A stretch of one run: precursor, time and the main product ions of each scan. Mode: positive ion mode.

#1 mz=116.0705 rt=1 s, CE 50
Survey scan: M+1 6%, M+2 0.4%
LARGE (> 50 %):
70.0650
MEDIUM (10–50 %):
116.0705

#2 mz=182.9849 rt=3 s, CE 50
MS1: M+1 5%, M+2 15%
LARGE (> 50 %):
70.0652 / 72.0807 / 113.9638
MEDIUM (10–50 %):
84.0445

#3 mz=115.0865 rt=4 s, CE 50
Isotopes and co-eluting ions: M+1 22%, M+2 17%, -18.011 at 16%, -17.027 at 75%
LARGE (> 50 %):
70.0650
SMALL (≤ 10 %):
51.0697 / 97.0764 / 115.0867

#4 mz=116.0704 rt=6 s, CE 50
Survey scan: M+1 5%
LARGE (> 50 %):
70.0650
MEDIUM (10–50 %):
116.0705

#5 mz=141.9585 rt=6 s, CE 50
LARGE (> 50 %):
70.0650
MEDIUM (10–50 %):
47.0263 / 96.0808

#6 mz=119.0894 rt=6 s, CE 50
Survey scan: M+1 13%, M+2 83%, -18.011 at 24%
LARGE (> 50 %):
73.0841 / 91.0544
MEDIUM (10–50 %):
47.7503 / 58.3072 / 62.4286 / 65.8550 / 119.0906

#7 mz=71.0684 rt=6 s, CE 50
LARGE (> 50 %):
71.0684
SMALL (≤ 10 %):
51.2761 / 69.3716

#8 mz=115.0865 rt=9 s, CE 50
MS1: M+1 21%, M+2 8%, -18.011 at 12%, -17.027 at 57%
LARGE (> 50 %):
70.0650
SMALL (≤ 10 %):
68.6917 / 87.2190 / 115.0867

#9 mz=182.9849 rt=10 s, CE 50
LARGE (> 50 %):
70.0653 / 72.0806
MEDIUM (10–50 %):
52.9964 / 172.9270

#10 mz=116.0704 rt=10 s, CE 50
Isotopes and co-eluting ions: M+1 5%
LARGE (> 50 %):
70.0650
MEDIUM (10–50 %):
116.0705

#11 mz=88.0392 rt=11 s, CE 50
LARGE (> 50 %):
42.0338 / 46.0651
MEDIUM (10–50 %):
88.0396

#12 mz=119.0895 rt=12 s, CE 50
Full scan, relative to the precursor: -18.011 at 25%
LARGE (> 50 %):
60.9632 / 73.0841 / 86.7782 / 116.2506

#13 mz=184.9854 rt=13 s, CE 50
LARGE (> 50 %):
43.4534 / 54.6305 / 69.6962 / 110.8650 / 118.1491 / 142.5090

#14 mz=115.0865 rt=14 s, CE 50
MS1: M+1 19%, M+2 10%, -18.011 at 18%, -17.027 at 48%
LARGE (> 50 %):
70.0650
MEDIUM (10–50 %):
115.0866
SMALL (≤ 10 %):
54.2580 / 56.7610 / 89.2942

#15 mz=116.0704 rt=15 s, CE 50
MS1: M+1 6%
LARGE (> 50 %):
70.0650
MEDIUM (10–50 %):
116.0705

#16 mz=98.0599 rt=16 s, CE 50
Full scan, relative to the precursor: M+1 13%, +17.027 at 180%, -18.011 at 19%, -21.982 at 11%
LARGE (> 50 %):
70.0650
MEDIUM (10–50 %):
98.0604

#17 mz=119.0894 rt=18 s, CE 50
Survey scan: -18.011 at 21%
LARGE (> 50 %):
73.0840
MEDIUM (10–50 %):
45.9387 / 56.0496 / 84.9460 / 91.0542 / 107.8610

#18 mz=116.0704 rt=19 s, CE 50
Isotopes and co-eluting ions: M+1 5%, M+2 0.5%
LARGE (> 50 %):
70.0650
MEDIUM (10–50 %):
116.0705

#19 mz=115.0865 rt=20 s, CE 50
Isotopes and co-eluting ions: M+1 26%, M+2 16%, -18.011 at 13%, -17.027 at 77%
LARGE (> 50 %):
70.0650
SMALL (≤ 10 %):
46.5334 / 55.4209 / 62.3883 / 70.4749 / 76.3123 / 76.3204 / 97.0756 / 115.0864

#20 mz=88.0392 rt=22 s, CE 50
LARGE (> 50 %):
42.0338 / 46.0650
MEDIUM (10–50 %):
43.0541 / 48.9126 / 59.0910 / 88.0393

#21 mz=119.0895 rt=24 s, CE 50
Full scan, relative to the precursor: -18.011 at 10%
LARGE (> 50 %):
73.0842
MEDIUM (10–50 %):
41.7966 / 42.1051 / 43.2007 / 44.0055 / 46.4439 / 61.7033 / 64.8265 / 71.2505 / 116.1545

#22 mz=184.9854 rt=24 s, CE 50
LARGE (> 50 %):
50.5027 / 95.1030

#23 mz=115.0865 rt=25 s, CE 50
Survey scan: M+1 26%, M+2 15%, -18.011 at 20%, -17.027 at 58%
LARGE (> 50 %):
70.0651
SMALL (≤ 10 %):
40.4898 / 42.5952 / 47.1232 / 49.0372 / 55.2118 / 115.0869

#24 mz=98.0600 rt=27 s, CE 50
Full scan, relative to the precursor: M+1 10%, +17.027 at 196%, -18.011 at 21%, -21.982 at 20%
LARGE (> 50 %):
70.0650
MEDIUM (10–50 %):
98.0602

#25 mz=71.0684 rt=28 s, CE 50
LARGE (> 50 %):
71.0684
SMALL (≤ 10 %):
53.1807

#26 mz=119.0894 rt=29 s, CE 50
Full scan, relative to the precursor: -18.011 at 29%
LARGE (> 50 %):
41.3014 / 73.0841 / 74.0602 / 93.9737
MEDIUM (10–50 %):
43.5043 / 66.2424 / 74.2419

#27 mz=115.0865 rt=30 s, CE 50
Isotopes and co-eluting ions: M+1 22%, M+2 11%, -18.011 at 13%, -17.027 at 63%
LARGE (> 50 %):
70.0651
SMALL (≤ 10 %):
56.1018 / 57.1648 / 77.8277 / 90.3248 / 115.0859

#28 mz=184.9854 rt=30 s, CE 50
LARGE (> 50 %):
42.6873 / 52.5951 / 53.6283 / 61.1952 / 66.1356 / 85.9570 / 98.7653 / 136.0723 / 158.7788

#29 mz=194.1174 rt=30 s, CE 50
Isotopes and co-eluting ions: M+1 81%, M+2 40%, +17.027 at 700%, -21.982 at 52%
LARGE (> 50 %):
133.9135 / 135.0446 / 161.9420 / 181.8640

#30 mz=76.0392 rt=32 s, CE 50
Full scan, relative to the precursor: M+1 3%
LARGE (> 50 %):
76.0392
MEDIUM (10–50 %):
59.2129

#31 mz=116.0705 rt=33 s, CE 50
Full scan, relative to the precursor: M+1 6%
LARGE (> 50 %):
70.0650
MEDIUM (10–50 %):
116.0705

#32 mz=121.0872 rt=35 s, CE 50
LARGE (> 50 %):
74.0786 / 121.0840
MEDIUM (10–50 %):
40.0277 / 52.0018 / 70.9499 / 75.0627 / 80.9559 / 94.0081 / 103.0545 / 104.0576 / 104.0715

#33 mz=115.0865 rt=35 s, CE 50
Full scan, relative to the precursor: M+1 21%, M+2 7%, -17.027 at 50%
LARGE (> 50 %):
70.0650
MEDIUM (10–50 %):
115.0869
SMALL (≤ 10 %):
46.4414 / 53.5388 / 59.8114

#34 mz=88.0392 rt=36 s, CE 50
LARGE (> 50 %):
42.0338 / 46.0651 / 88.0395

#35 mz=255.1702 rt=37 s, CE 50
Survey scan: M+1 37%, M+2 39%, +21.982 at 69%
LARGE (> 50 %):
86.0967 / 166.6635 / 228.4041
MEDIUM (10–50 %):
55.1446 / 65.8697 / 70.8257 / 78.2240 / 80.7307 / 116.5383 / 189.2471 / 189.2677

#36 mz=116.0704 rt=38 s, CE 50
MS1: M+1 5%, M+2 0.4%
LARGE (> 50 %):
70.0650
MEDIUM (10–50 %):
116.0705

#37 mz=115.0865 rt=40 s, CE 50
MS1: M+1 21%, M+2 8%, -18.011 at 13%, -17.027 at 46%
LARGE (> 50 %):
70.0651
SMALL (≤ 10 %):
69.0819 / 69.0917 / 115.0867

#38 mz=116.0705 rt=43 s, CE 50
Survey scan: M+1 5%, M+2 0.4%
LARGE (> 50 %):
70.0651
MEDIUM (10–50 %):
116.0706

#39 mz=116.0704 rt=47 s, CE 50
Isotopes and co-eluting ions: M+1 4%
LARGE (> 50 %):
70.0650
MEDIUM (10–50 %):
116.0705

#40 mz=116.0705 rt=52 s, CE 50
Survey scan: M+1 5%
LARGE (> 50 %):
70.0650
MEDIUM (10–50 %):
116.0705

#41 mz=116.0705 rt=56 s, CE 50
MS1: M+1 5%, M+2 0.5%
LARGE (> 50 %):
70.0650
MEDIUM (10–50 %):
116.0705

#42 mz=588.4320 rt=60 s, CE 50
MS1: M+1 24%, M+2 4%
LARGE (> 50 %):
70.0650 / 86.0962 / 228.4155
MEDIUM (10–50 %):
87.4642 / 127.1909 / 228.3613 / 228.6056 / 431.5928 / 586.8915

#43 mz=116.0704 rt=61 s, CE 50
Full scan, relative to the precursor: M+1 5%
LARGE (> 50 %):
70.0650
MEDIUM (10–50 %):
116.0705

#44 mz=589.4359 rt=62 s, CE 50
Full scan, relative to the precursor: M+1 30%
LARGE (> 50 %):
228.4013 / 228.4335
MEDIUM (10–50 %):
62.6258 / 70.0651 / 86.0966 / 547.5357

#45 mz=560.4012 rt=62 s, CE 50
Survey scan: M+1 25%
LARGE (> 50 %):
70.0652 / 72.0807 / 86.0964 / 143.9816
MEDIUM (10–50 %):
124.9637

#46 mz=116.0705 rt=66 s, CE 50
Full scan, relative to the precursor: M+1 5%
LARGE (> 50 %):
70.0650
MEDIUM (10–50 %):
116.0705

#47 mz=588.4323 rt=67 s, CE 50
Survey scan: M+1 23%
LARGE (> 50 %):
228.4107
MEDIUM (10–50 %):
70.0652 / 86.0964
SMALL (≤ 10 %):
106.3714

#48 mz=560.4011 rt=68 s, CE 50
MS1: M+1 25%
LARGE (> 50 %):
228.4022 / 228.4345
MEDIUM (10–50 %):
70.0652 / 70.6059 / 72.0805 / 87.1527 / 206.2099 / 264.5403 / 324.4500

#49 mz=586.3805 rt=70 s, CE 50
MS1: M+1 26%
LARGE (> 50 %):
86.0964 / 228.4170
MEDIUM (10–50 %):
90.1438 / 166.6063
SMALL (≤ 10 %):
67.6812 / 285.5356

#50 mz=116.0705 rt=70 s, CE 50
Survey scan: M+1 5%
LARGE (> 50 %):
70.0650
MEDIUM (10–50 %):
116.0705

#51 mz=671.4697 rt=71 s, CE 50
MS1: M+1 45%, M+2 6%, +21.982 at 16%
LARGE (> 50 %):
86.0965 / 169.1338 / 183.1492
MEDIUM (10–50 %):
72.0808 / 74.9358 / 182.1263 / 183.7865 / 200.0948 / 296.2647 / 309.6917 / 427.3847

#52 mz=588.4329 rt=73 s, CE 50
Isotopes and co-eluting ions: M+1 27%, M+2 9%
LARGE (> 50 %):
70.0651 / 86.0964 / 208.9418 / 445.0846

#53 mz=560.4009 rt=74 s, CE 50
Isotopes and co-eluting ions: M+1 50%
LARGE (> 50 %):
228.4298
MEDIUM (10–50 %):
228.3974
SMALL (≤ 10 %):
115.2563 / 174.1567 / 175.5759 / 176.7709 / 380.2545 / 399.0262

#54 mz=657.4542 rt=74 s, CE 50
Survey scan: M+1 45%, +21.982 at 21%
LARGE (> 50 %):
70.0651
MEDIUM (10–50 %):
72.0809 / 202.2522 / 454.3893

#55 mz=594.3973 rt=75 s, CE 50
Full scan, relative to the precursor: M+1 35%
LARGE (> 50 %):
228.4173
MEDIUM (10–50 %):
213.8252 / 262.0958 / 396.5030 / 433.4017

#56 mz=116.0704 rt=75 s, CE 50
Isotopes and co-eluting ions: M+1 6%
LARGE (> 50 %):
70.0650
MEDIUM (10–50 %):
116.0705

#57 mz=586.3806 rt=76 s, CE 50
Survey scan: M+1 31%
LARGE (> 50 %):
86.0964
MEDIUM (10–50 %):
70.0648 / 96.9999 / 278.9178 / 408.8348 / 472.5463

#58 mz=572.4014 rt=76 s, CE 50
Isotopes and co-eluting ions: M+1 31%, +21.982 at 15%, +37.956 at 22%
LARGE (> 50 %):
228.4097
MEDIUM (10–50 %):
68.6498 / 70.0651 / 86.0967 / 105.6914

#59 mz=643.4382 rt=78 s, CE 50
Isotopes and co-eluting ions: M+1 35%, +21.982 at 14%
LARGE (> 50 %):
70.0652 / 582.4474
MEDIUM (10–50 %):
170.8042 / 203.0519

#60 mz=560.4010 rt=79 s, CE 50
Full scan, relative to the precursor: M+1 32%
LARGE (> 50 %):
228.4285
MEDIUM (10–50 %):
76.7109 / 228.2461 / 228.3963 / 249.0412 / 303.8632

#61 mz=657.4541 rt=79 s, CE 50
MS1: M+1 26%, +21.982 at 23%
LARGE (> 50 %):
70.0652 / 228.4266
MEDIUM (10–50 %):
102.3006 / 228.3951 / 301.5699 / 402.7344

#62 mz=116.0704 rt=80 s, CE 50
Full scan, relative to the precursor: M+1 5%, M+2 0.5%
LARGE (> 50 %):
70.0650
MEDIUM (10–50 %):
116.0705

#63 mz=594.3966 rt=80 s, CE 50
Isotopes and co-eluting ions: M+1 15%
LARGE (> 50 %):
228.4172
MEDIUM (10–50 %):
72.6911 / 234.7076 / 578.4947

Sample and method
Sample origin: Escherichia coli
MS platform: Thermo Orbitrap Exploris 240
Material: culture supernatant
Time: 2 h
Dose: 4x MIC
Strain: clinical isolate
Dataset: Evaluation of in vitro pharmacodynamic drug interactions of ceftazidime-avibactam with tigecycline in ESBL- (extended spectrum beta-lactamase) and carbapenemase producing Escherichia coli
